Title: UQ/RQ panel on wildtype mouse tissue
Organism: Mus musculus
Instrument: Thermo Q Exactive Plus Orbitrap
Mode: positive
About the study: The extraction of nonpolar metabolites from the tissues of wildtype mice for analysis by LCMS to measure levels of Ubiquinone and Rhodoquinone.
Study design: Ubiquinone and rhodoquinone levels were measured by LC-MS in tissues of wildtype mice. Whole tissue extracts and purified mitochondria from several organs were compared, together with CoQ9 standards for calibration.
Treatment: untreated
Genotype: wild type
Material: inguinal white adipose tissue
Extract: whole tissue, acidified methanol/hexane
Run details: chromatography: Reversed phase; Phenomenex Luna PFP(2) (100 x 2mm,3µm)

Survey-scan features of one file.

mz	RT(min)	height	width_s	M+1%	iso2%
953.3	6.74	1.6e4	6	71	-
850.7	6.74	1.1e4	3	-	-
676.4	6.75	2.2e4	11	-	-
989.7	6.75	1.5e4	13	-	-
729.5	6.75	1.1e4	23	-	-
644.5	6.76	2.5e4	28	-	-
931.8	6.76	2.3e4	4	-	-
940.3	6.76	2.2e4	10	-	-
928.8	6.77	1.6e4	4	-	-
833.6	6.77	1.1e4	7	-	-
805.6	6.77	9.8e3	20	-	-
903.8	6.78	3.3e4	8	-	-
730.6	6.78	1.7e4	15	-	-
817.6	6.78	1.6e4	6	72	-
774.6	6.78	1.5e4	18	-	-
659.5	6.78	1.5e4	6	-	-
821.6	6.78	1.5e4	25	-	-
771.6	6.78	1.4e4	8	-	-
656.5	6.78	1.3e4	4	-	-
963.7	6.79	3.0e4	25	83	-
857.7	6.79	2.5e4	13	48	-
974.8	6.79	1.5e4	33	-	-
606.4	6.79	1.0e4	18	-	-
927.2	6.82	2.0e4	14	84	-
659.5	6.82	1.6e4	3	-	-
628.5	6.84	2.5e4	18	-	-
704.5	6.84	1.4e4	16	-	-
833.6	6.84	1.1e4	13	-	-
771.6	6.85	1.5e4	4	-	-
907.2	6.85	1.4e4	4	-	-
874.3	6.85	1.1e4	9	-	-
886.2	6.85	1.1e4	9	-	-
829.6	6.85	1.0e4	11	-	-
649.4	6.86	2.7e4	66	-	-
613.6	6.86	2.6e4	6	-	-
853.2	6.86	2.4e4	10	80	-
610.6	6.86	2.2e4	3	-	-
855.2	6.86	2.0e4	10	61	-
757.6	6.86	1.8e4	20	-	-
659.5	6.86	1.6e4	3	-	-
715.5	6.86	1.0e4	34	-	-
699.4	6.86	9.3e3	34	-	-
765.5	6.86	9.2e3	23	-	-
914.2	6.87	2.0e4	12	70	-
657.5	6.87	2.0e4	7	-	-
680.5	6.88	3.6e4	5	-	-
667.6	6.88	3.3e4	6	-	-
652.4	6.88	2.3e4	15	-	-
661.5	6.88	1.4e4	6	-	-
646.5	6.88	1.1e4	28	-	-
643.5	6.88	1.1e4	12	-	-
774.6	6.89	1.3e4	6	-	-
703.5	6.89	9.4e3	6	-	-
875.3	6.89	9.3e3	7	-	-
822.8	6.91	3.6e4	9	69	-
626.7	6.91	1.4e4	6	-	-
904.7	6.91	1.3e4	12	-	-
623.4	6.91	9.8e3	18	-	-
629.5	6.92	2.2e4	14	-	-
648.5	6.92	1.7e4	55	-	-
771.6	6.92	1.1e4	4	-	-
611.4	6.92	1.1e4	54	-	-
979.7	6.92	1.1e4	17	-	-
741.5	6.92	9.4e3	59	-	-
680.5	6.93	4.0e4	4	-	-
901.8	6.93	3.3e4	3	-	-
888.7	6.93	2.4e4	9	-	-
696.7	6.93	2.3e4	8	-	-
823.6	6.93	1.7e4	18	-	-
901.2	6.93	1.3e4	12	74	-
817.5	6.93	1.2e4	17	-	-
758.6	6.94	1.2e4	34	-	-
659.5	6.95	1.5e4	6	-	-
845.7	6.95	1.2e4	4	-	-
902.8	6.96	1.7e4	4	-	-
904.7	6.96	1.7e4	6	-	-
610.2	6.96	1.2e4	4	-	-
852.7	6.96	9.5e3	4	-	-
668.6	6.97	3.1e4	10	-	-
638.6	6.97	2.1e4	8	-	-
774.6	6.97	1.5e4	5	-	-
667.5	6.97	1.4e4	12	-	-
755.6	6.97	1.3e4	34	-	-
601.5	6.98	3.2e4	6	-	-
943.7	6.98	2.9e4	10	-	-
629.5	6.98	2.6e4	6	-	-
610.6	6.98	2.1e4	8	-	-
797.6	6.98	2.1e4	15	-	-
657.5	6.98	1.9e4	6	-	-
730.6	6.98	1.7e4	43	-	-
771.6	6.98	1.4e4	6	-	-
697.6	6.98	1.3e4	7	-	-
656.5	6.98	1.2e4	11	-	-
972.7	6.98	9.8e3	9	-	-
878.7	6.99	2.1e4	16	-	-
659.5	6.99	1.6e4	8	-	-
957.8	6.99	1.1e4	5	-	-
743.5	6.99	9.8e3	4	-	-
646.7	6.99	9.1e3	6	-	-
903.7	7.00	2.1e4	10	-	-
626.7	7.00	1.5e4	9	-	-
888.8	7.00	1.5e4	2	-	-
661.5	7.00	1.4e4	35	58	-
807.6	7.00	1.1e4	17	-	-
833.6	7.00	8.7e3	2	-	-
610.2	7.01	1.3e4	34	-	-
970.7	7.01	1.2e4	71	-	-
611.6	7.02	8.9e3	4	-	-
615.6	7.04	4.5e4	23	-	-
877.7	7.04	3.0e4	15	-	-
602.5	7.04	1.2e4	11	-	-
697.6	7.05	1.3e4	4	-	-
756.6	7.05	1.2e4	3	-	-
782.7	7.05	9.3e3	20	-	-
834.6	7.05	8.7e3	6	-	-
638.6	7.06	2.1e4	26	-	-
766.6	7.06	1.8e4	4	-	-
904.7	7.06	1.5e4	6	-	-
784.6	7.06	1.2e4	7	-	-
926.8	7.06	1.1e4	6	-	-
857.7	7.07	3.2e4	9	-	-
774.6	7.07	1.6e4	5	-	-
626.7	7.07	1.6e4	4	-	-
962.7	7.07	1.5e4	18	-	-
771.6	7.07	1.4e4	6	-	-
978.7	7.07	1.2e4	10	-	-
960.7	7.07	1.0e4	29	-	-
815.6	7.08	1.5e4	18	-	-
703.4	7.08	1.4e4	22	-	-
725.5	7.08	1.0e4	2	-	-
700.5	7.08	9.6e3	28	-	-
694.5	7.08	9.6e3	14	-	-
684.2	7.08	8.8e3	30	-	-
668.6	7.09	3.2e4	17	-	-
629.5	7.09	2.5e4	24	-	-
903.7	7.09	2.5e4	21	61	-
604.6	7.09	2.2e4	2	-	-
759.6	7.09	2.1e4	18	-	-
675.5	7.09	1.7e4	29	-	-
829.6	7.09	1.7e4	4	-	-
769.6	7.09	1.6e4	31	-	-
757.6	7.09	1.5e4	5	-	-
646.8	7.09	1.2e4	4	-	-
611.6	7.09	1.1e4	4	-	-
779.6	7.09	9.7e3	38	-	-
905.8	7.10	3.7e4	7	-	-
961.7	7.10	1.8e4	19	-	-
851.7	7.10	1.6e4	17	-	-
873.8	7.10	1.1e4	9	-	-
628.5	7.12	2.5e4	6	-	-
943.7	7.13	2.8e4	5	-	-
682.8	7.13	1.0e4	20	-	-
643.5	7.13	1.0e4	15	-	-
863.8	7.14	1.9e4	8	-	-
817.6	7.14	1.4e4	14	-	-
977.7	7.14	1.2e4	25	-	-
979.7	7.14	1.1e4	12	-	-
857.7	7.15	4.2e4	4	-	-
890.8	7.15	1.7e4	9	-	-
687.5	7.15	9.8e3	13	-	-
853.7	7.16	2.5e4	10	60	-
843.7	7.16	2.0e4	4	-	-
687.4	7.16	1.3e4	11	-	-
830.6	7.16	1.2e4	40	-	-
627.7	7.16	1.2e4	18	-	-
602.5	7.16	9.9e3	15	-	-
862.8	7.17	4.5e4	9	-	-
773.6	7.17	2.2e4	63	-	-
666.7	7.17	1.4e4	2	-	-
796.6	7.17	1.0e4	9	-	-
680.5	7.18	3.8e4	4	-	-
697.6	7.18	1.1e4	7	-	-
626.7	7.19	2.6e4	5	-	-
864.8	7.19	1.1e4	10	-	-
846.8	7.19	1.1e4	22	-	-
763.5	7.19	9.3e3	21	-	-
836.8	7.20	1.6e4	8	32	-
904.7	7.20	1.5e4	7	-	-
757.6	7.20	1.4e4	6	-	-
833.6	7.20	1.3e4	20	-	-
662.7	7.20	9.4e3	17	-	-
857.7	7.21	4.0e4	4	67	-
943.7	7.21	3.0e4	2	-	-
610.6	7.21	2.5e4	6	40	-
877.7	7.21	2.5e4	6	61	-
843.7	7.21	2.1e4	8	-	-
856.7	7.21	1.8e4	25	-	-
646.8	7.21	1.3e4	9	-	-
772.6	7.21	1.2e4	20	-	-
697.6	7.21	1.1e4	4	-	-
852.7	7.21	1.1e4	18	-	-
626.7	7.22	2.6e4	3	-	-
774.6	7.22	1.3e4	4	-	-
862.6	7.22	1.0e4	67	-	-
719.5	7.22	9.1e3	10	52	-
766.6	7.24	1.8e4	7	-	-
829.6	7.24	1.4e4	10	-	-
875.8	7.24	1.3e4	4	-	-
754.5	7.24	8.9e3	15	-	-
686.4	7.25	2.9e4	10	-	-
